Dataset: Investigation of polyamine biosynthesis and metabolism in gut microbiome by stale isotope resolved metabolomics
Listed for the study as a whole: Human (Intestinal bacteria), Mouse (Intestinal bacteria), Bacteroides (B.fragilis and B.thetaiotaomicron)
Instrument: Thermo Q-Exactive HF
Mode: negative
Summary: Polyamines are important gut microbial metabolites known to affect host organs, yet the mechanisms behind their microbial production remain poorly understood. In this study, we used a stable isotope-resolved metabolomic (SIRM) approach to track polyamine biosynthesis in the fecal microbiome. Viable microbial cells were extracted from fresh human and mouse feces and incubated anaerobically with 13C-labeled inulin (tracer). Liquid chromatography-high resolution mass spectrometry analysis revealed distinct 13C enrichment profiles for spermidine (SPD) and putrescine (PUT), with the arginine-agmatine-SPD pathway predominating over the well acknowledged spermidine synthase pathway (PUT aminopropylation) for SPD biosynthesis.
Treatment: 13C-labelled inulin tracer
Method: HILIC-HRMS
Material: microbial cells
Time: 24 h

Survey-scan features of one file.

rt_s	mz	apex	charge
106	473.2784	2.8e6	1
106	61.9944	1.2e6	-
106	555.4373	1.4e6	1
106	254.2229	5.6e5	-
106	560.4722	5.1e5	-
106	65.0124	3.4e6	1
106	209.9970	3.4e6	1
106	68.9936	2.7e6	-
106	101.0584	2.3e6	-
106	100.9833	1.5e6	-
106	115.0740	1.4e6	-
106	59.0118	1.0e6	-
106	194.0020	6.5e5	-
107	61.9863	5.2e6	-
107	91.0198	2.8e6	-
107	573.4477	9.4e5	-
108	115.0740	1.1e6	-
109	101.0584	1.6e6	-
110	68.9936	1.7e6	-
110	535.3960	1.3e6	1
110	334.9918	6.1e5	-
110	255.2250	5.7e5	-
110	575.4636	4.7e5	-
111	311.1659	1.4e6	-
111	489.3544	9.8e5	1
111	341.2666	9.1e5	1
111	810.5432	7.1e5	-
111	517.3854	7.1e5	1
111	796.5278	6.6e5	-
111	509.3808	6.4e5	1
111	339.1968	6.4e5	1
111	591.4582	6.4e5	-
111	509.4530	6.2e5	-
111	267.1943	6.2e5	2
111	537.4124	5.8e5	1
111	255.2198	5.7e5	-
111	533.3802	5.4e5	1
111	241.1151	4.9e5	-
114	68.9936	2.1e6	-
114	101.0584	1.7e6	-
